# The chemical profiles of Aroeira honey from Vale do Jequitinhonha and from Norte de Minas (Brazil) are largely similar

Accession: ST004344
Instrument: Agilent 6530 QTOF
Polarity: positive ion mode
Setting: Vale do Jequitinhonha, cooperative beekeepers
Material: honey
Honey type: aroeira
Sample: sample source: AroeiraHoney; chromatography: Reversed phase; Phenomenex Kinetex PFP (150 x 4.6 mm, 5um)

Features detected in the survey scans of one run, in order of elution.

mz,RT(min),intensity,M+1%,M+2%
232.080,5.75,1.0e3,-,-
141.956,5.76,1.1e3,-,-
366.266,5.77,1.7e3,-,-
478.388,5.78,4.2e3,-,-
104.008,5.79,1.0e3,-,-
139.007,5.79,9.6e2,-,-
229.158,5.81,1.5e3,-,-
133.067,5.81,9.8e2,-,-
144.103,5.84,1.1e3,-,-
216.124,5.85,9.8e2,-,-
154.977,5.85,9.6e2,-,-
299.113,5.86,2.4e3,-,-
250.211,5.86,1.8e3,-,-
290.114,5.86,1.6e3,-,-
130.123,5.86,9.7e2,-,-
166.959,5.86,1.5e3,-,-
252.168,5.86,1.2e3,-,-
216.979,5.86,1.1e3,-,-
108.082,5.87,9.6e2,-,-
234.158,5.88,2.3e3,-,-
121.029,5.89,2.5e3,-,-
297.240,5.89,1.4e3,-,-
109.944,5.89,1.3e3,-,-
198.934,5.89,1.1e3,-,-
322.130,5.90,1.9e3,-,-
399.141,5.90,1.0e3,-,-
149.060,5.91,1.6e3,-,-
543.182,5.92,2.3e3,31,-
243.940,5.92,9.4e2,-,-
339.156,5.92,1.8e3,-,-
255.268,5.93,1.2e3,-,-
445.797,5.93,1.1e3,-,-
263.092,5.93,1.1e3,-,-
160.076,5.94,3.1e3,-,-
383.146,5.94,2.4e3,-,-
393.298,5.94,1.4e3,-,-
152.984,5.94,1.3e3,-,-
176.092,5.95,2.2e3,-,-
122.967,5.95,1.8e3,-,-
351.119,5.95,1.3e3,-,-
207.032,5.95,1.2e3,-,-
111.044,5.95,1.2e3,-,-
224.129,5.96,4.0e3,-,-
165.057,5.96,1.6e3,-,-
165.054,5.97,2.1e3,-,-
174.992,5.97,1.1e3,-,-
123.045,5.98,1.3e3,-,-
163.039,5.98,1.1e3,-,-
124.896,5.98,9.4e2,-,-
167.033,5.99,1.3e3,-,-
236.150,5.99,1.1e3,-,-
122.054,5.99,9.7e2,-,-
223.064,6.00,1.1e3,-,-
229.158,6.01,1.3e3,-,-
214.144,6.02,2.3e3,-,-
245.078,6.02,1.7e3,-,-
252.170,6.02,1.4e3,-,-
162.131,6.02,1.2e3,-,-
190.143,6.02,1.1e3,-,-
313.088,6.03,1.5e3,-,-
124.039,6.03,1.3e3,-,-
109.943,6.04,1.1e3,-,-
107.070,6.04,1.1e3,-,-
122.969,6.05,1.8e3,-,-
353.304,6.05,1.1e3,-,-
441.803,6.06,1.2e3,-,-
114.949,6.07,1.0e3,-,-
166.958,6.08,1.3e3,-,-
229.155,6.08,1.7e3,-,-
193.929,6.08,1.3e3,-,-
154.975,6.08,9.7e2,-,-
179.070,6.08,9.7e2,-,-
511.194,6.09,2.2e3,26,-
308.114,6.10,1.4e3,-,-
137.964,6.10,1.4e3,-,-
126.950,6.11,1.1e3,-,-
133.928,6.12,2.0e3,-,-
120.909,6.12,1.2e3,-,-
243.942,6.12,1.0e3,-,-
441.799,6.13,1.0e3,-,-
273.185,6.13,1.1e3,-,-
162.127,6.13,9.8e2,-,-
382.148,6.14,1.6e3,-,-
136.061,6.14,1.5e3,-,-
105.034,6.14,9.5e2,-,-
180.102,6.15,2.5e3,-,-
207.029,6.16,9.7e2,-,-
282.121,6.17,1.3e3,-,-
150.112,6.17,1.1e3,-,-
324.144,6.17,1.0e3,-,-
162.130,6.18,1.4e3,-,-
150.077,6.18,1.1e3,-,-
490.192,6.19,2.8e3,27,-
365.132,6.19,1.8e3,-,-
311.073,6.19,1.7e3,-,-
313.089,6.19,1.7e3,-,-
315.158,6.19,1.2e3,-,-
126.967,6.19,1.0e3,-,-
173.071,6.21,2.9e3,-,-
121.029,6.21,2.6e3,-,-
347.125,6.21,1.1e3,-,-
140.955,6.21,1.0e3,-,-
441.803,6.21,1.0e3,-,-
248.151,6.21,9.9e2,-,-
394.206,6.22,1.0e3,-,-
194.118,6.23,3.3e3,20,-
135.044,6.23,1.8e3,-,-
116.931,6.23,1.6e3,-,-
245.079,6.23,1.2e3,-,-
252.170,6.23,1.1e3,-,-
176.089,6.24,1.1e3,-,-
351.121,6.24,2.6e3,-,-
274.108,6.24,2.3e3,-,-
414.269,6.24,1.0e3,-,-
154.975,6.24,9.8e2,-,-
107.049,6.25,1.1e3,-,-
265.126,6.25,1.1e3,-,-
127.073,6.25,1.1e3,-,-
246.112,6.26,2.7e3,21,-
220.097,6.26,1.9e3,-,-
138.964,6.26,1.7e3,-,-
244.099,6.26,1.5e3,-,-
166.086,6.26,1.3e3,-,-
208.098,6.26,9.6e2,-,-
246.114,6.27,3.6e3,-,-
174.091,6.27,1.5e3,-,-
136.075,6.27,1.4e3,-,-
170.995,6.27,1.1e3,-,-
232.097,6.28,1.4e3,-,-
132.081,6.29,3.3e3,-,-
143.071,6.29,1.6e3,-,-
131.070,6.29,1.5e3,-,-
149.058,6.29,1.3e3,-,-
115.054,6.29,1.1e3,-,-
108.081,6.29,9.5e2,-,-
323.125,6.29,1.8e3,-,-
142.066,6.29,1.2e3,-,-
174.991,6.29,9.5e2,-,-
166.960,6.30,1.2e3,-,-
152.981,6.31,1.8e3,-,-
170.997,6.31,1.4e3,-,-
140.957,6.33,1.5e3,-,-
501.157,6.33,1.1e3,-,-
174.992,6.35,1.0e3,-,-
409.198,6.37,2.7e3,-,-
196.131,6.37,2.6e3,-,-
158.996,6.39,1.0e3,-,-
265.026,6.41,1.1e3,-,-
134.943,6.41,1.0e3,-,-
141.959,6.44,1.3e3,-,-
140.958,6.44,1.1e3,-,-
114.128,6.45,1.1e3,-,-
219.047,6.45,1.1e3,-,-
193.931,6.45,9.8e2,-,-
381.144,6.46,2.5e3,-,-
248.151,6.46,9.5e2,-,-
136.075,6.47,1.5e3,-,-
178.123,6.48,1.6e3,-,-
393.297,6.48,1.2e3,-,-
391.282,6.48,1.0e3,-,-
148.040,6.48,9.6e2,-,-
412.218,6.49,2.0e3,-,-
154.975,6.49,9.5e2,-,-
297.240,6.50,1.3e3,-,-
232.134,6.51,3.0e3,-,-
293.176,6.51,1.4e3,-,-
652.245,6.51,2.6e3,37,-
402.065,6.51,2.2e3,-,-
386.086,6.51,1.3e3,-,-
388.082,6.51,1.1e3,-,-
250.106,6.51,1.0e3,-,-
274.108,6.52,1.8e3,-,-
150.090,6.52,1.7e3,-,-
546.148,6.52,9.9e2,-,-
248.091,6.52,9.7e2,-,-
402.062,6.53,2.7e3,-,-
331.147,6.53,1.5e3,-,-
218.081,6.53,1.2e3,-,-
174.094,6.53,9.7e2,-,-
342.202,6.54,1.6e3,-,-
162.131,6.54,1.5e3,-,-
216.980,6.54,9.9e2,-,-
699.231,6.55,2.2e3,-,-
144.079,6.55,2.0e3,-,-
265.022,6.55,1.4e3,-,-
388.077,6.55,1.3e3,-,-
364.186,6.55,1.1e3,-,-
243.941,6.55,1.0e3,-,-
143.058,6.56,1.9e3,-,-
303.145,6.56,1.0e3,-,-
234.147,6.56,9.5e2,-,-
127.039,6.56,2.5e3,-,-
418.036,6.56,2.2e3,-,-
174.091,6.56,1.1e3,-,-
412.092,6.57,1.9e3,-,-
152.982,6.57,1.5e3,-,-
244.097,6.57,1.4e3,-,-
700.233,6.57,1.1e3,-,-
109.029,6.58,3.4e3,-,-
162.090,6.58,3.1e3,-,-
